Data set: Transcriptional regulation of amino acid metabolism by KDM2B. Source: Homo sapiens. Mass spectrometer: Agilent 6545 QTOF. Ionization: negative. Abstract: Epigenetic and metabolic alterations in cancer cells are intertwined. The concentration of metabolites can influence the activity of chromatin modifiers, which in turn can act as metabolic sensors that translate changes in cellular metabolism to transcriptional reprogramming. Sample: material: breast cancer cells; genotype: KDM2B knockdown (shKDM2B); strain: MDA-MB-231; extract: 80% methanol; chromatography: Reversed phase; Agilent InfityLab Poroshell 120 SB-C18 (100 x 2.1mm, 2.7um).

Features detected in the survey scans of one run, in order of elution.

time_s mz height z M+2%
1091 453.018 3.6e4 - -
1091 343.001 3.5e4 - -
1092 537.387 1.3e5 - -
1092 207.046 7.3e4 - -
1092 417.017 4.2e4 - -
1092 207.018 8.6e4 - -
1092 331.022 5.0e4 - -
1093 327.254 9.7e4 - -
1093 363.028 3.8e4 - -
1093 469.029 7.0e4 - -
1093 367.246 6.3e4 - -
1093 279.053 5.1e4 - -
1094 355.020 1.2e5 1 -
1094 345.265 6.5e4 - -
1094 570.423 5.9e4 - -
1094 279.048 5.2e4 - -
1094 136.908 3.9e4 - -
1094 533.006 3.9e4 - -
1094 405.284 3.7e4 - -
1095 381.231 1.5e5 1 -
1095 571.419 7.1e4 - -
1095 465.018 6.4e4 - -
1095 449.024 4.1e4 - -
1095 631.440 3.7e4 - -
1095 257.006 4.8e4 - -
1095 200.997 4.0e4 - -
1095 503.016 3.6e4 - -
1096 345.282 8.2e4 1 -
1096 291.007 2.1e5 - -
1096 329.270 8.1e4 1 -
1096 585.435 5.7e4 - -
1097 180.899 8.0e4 - -
1097 429.195 6.4e4 - -
1097 405.266 4.9e4 - -
1097 657.436 4.5e4 1 -
1097 500.419 3.9e4 - -
1097 193.857 3.8e4 - -
1097 403.002 3.8e4 - -
1097 586.437 3.7e4 - -
1098 491.387 9.2e4 1 40
1098 612.432 5.6e4 - -
1098 487.288 3.6e4 - -
1098 480.310 1.3e5 1 -
1098 443.281 6.5e4 1 -
1098 152.996 6.5e4 - -
1098 442.284 6.0e4 - -
1098 315.028 5.6e4 - -
1098 656.439 4.6e4 - -
1098 191.860 4.3e4 - -
1098 545.025 4.2e4 - -
1098 486.291 4.1e4 - -
1099 501.415 1.4e5 1 -
1099 405.017 1.0e5 - -
1099 613.430 6.0e4 - -
1099 279.053 5.3e4 - -
1099 283.001 4.7e4 - -
1099 583.041 4.1e4 - -
1099 477.038 3.7e4 - -
1099 584.438 3.6e4 - -
1099 349.013 6.1e4 - -
1099 371.015 5.4e4 - -
1101 630.442 3.7e4 - -
1101 393.018 5.0e4 - -
1101 283.021 4.8e4 - -
1101 115.013 3.5e4 - -
1102 524.300 1.6e5 - -
1102 483.008 6.1e4 - -
1102 451.003 5.1e4 - -
1102 385.011 4.7e4 - -
1103 397.030 4.0e4 - -
1104 381.019 5.8e4 - -
1104 110.984 4.6e4 - -
1104 323.014 1.5e5 - -
1104 337.029 8.8e4 - -
1104 399.009 7.5e4 - -
1104 497.025 4.7e4 - -
1105 241.011 2.3e5 1 -
1105 301.012 7.7e4 - -
1105 501.037 4.5e4 - -
1105 485.005 3.5e4 - -
1106 425.258 6.5e4 - -
1106 152.996 6.4e4 - -
1106 431.016 5.4e4 - -
1106 303.056 5.3e4 - -
1106 365.024 5.2e4 - -
1106 565.012 4.5e4 - -
1106 349.013 5.8e4 - -
1106 473.004 5.8e4 - -
1106 439.002 4.0e4 - -
1107 128.996 8.4e4 - -
1107 440.998 5.8e4 - -
1107 413.025 5.0e4 - -
1107 479.034 3.4e4 - -
1108 547.021 5.0e4 - -
1108 445.032 4.4e4 - -
1108 403.021 4.3e4 - -
1109 92.994 1.5e5 - -
1109 286.997 7.3e4 - -
1109 408.992 5.5e4 - -
1110 373.011 1.4e5 - -
1110 353.004 5.0e4 - -
1110 513.018 3.9e4 - -
1110 226.994 2.4e5 1 -
1110 160.975 1.1e5 - -
1110 170.986 6.7e4 - -
1110 417.000 5.3e4 - -
1111 224.995 4.1e4 - -
1112 209.003 2.2e5 - -
1112 568.361 9.5e4 1 -
1112 160.027 5.8e4 - -
1112 403.002 4.1e4 - -
1112 367.003 6.4e4 - -
1112 376.985 4.2e4 - -
1113 242.943 8.6e4 - -
1114 180.988 1.1e5 - -
1114 317.007 7.7e4 - -
1114 449.006 4.6e4 - -
1114 144.991 1.8e5 - -
1114 351.009 1.0e5 - -
1114 463.023 4.9e4 - -
1114 395.015 3.4e4 - -
1116 110.974 6.9e4 - -
1116 269.006 6.0e4 - -
1117 289.073 3.5e5 - -
1117 207.046 1.8e5 - -
1117 116.034 1.2e5 - -
1117 285.001 9.0e4 - -
1117 146.030 9.0e4 - -
1117 348.092 6.3e4 - -
1117 163.005 2.2e5 - -
1117 318.068 2.1e5 - -
1117 335.073 1.5e5 - -
1117 363.072 6.8e4 - -
1117 347.095 5.4e4 - -
1117 379.003 3.9e4 - -
1117 154.991 3.7e4 - -
1117 107.020 3.6e4 - -
1117 283.000 3.6e4 - -
1118 194.988 2.0e5 - -
1118 333.080 1.8e5 - -
1118 223.020 1.2e5 - -
1118 299.016 6.3e4 - -
1119 245.066 3.5e5 - -
1119 251.054 2.9e5 - -
1119 334.076 2.3e5 - -
1119 288.077 1.1e5 - -
1119 201.022 1.1e5 - -
1119 267.010 7.2e4 - -
1119 221.946 6.7e4 - -
1119 416.061 4.6e4 - -
1119 172.027 1.6e5 - -
1119 244.069 9.1e4 - -
1119 364.068 8.8e4 - -
1119 365.063 5.2e4 - -
1119 137.005 5.2e4 - -
1120 157.015 2.5e5 - -
1120 360.072 4.6e4 - -
1121 145.028 1.9e5 - -
1121 295.060 1.3e5 - -
1121 144.032 1.3e5 - -
1121 185.006 7.8e4 - -
1121 230.054 3.1e5 - -
1121 294.064 1.9e5 - -
1121 187.043 1.7e5 - -
1121 164.041 1.2e5 - -
1121 292.032 1.1e5 - -
1121 308.080 6.5e4 - -
1121 324.056 5.0e4 - -
1121 248.581 4.7e4 - -
1122 139.996 2.3e5 - -
1122 133.011 1.6e5 - -
1122 103.023 1.5e5 - -
1122 162.042 1.0e5 - -
1122 362.075 4.4e4 - -
1122 266.017 3.8e4 - -
1123 118.035 3.0e5 - -
1124 265.033 2.5e5 - -
1124 132.013 8.9e4 - -
1124 160.027 7.9e4 - -
1124 302.050 6.1e4 - -
1124 344.064 4.7e4 - -
1124 280.048 3.3e5 - -
1124 202.019 2.9e5 - -
1124 351.048 6.8e4 - -
1125 173.027 2.3e5 - -
1125 165.037 2.2e5 - -
1125 193.030 2.0e5 - -
1125 251.969 9.0e4 2 -
1125 172.829 8.6e4 - -
1125 139.000 5.3e4 - -
1125 296.617 5.0e4 2 -
1126 149.023 2.4e5 - -
1126 192.033 1.9e5 - -
1126 170.832 1.7e5 - -
1126 142.990 1.6e5 - -
1126 350.052 1.4e5 - -
1126 160.975 1.2e5 - -
1126 293.069 1.1e5 - -
1126 347.053 5.4e4 - -
1126 148.027 1.7e5 - -
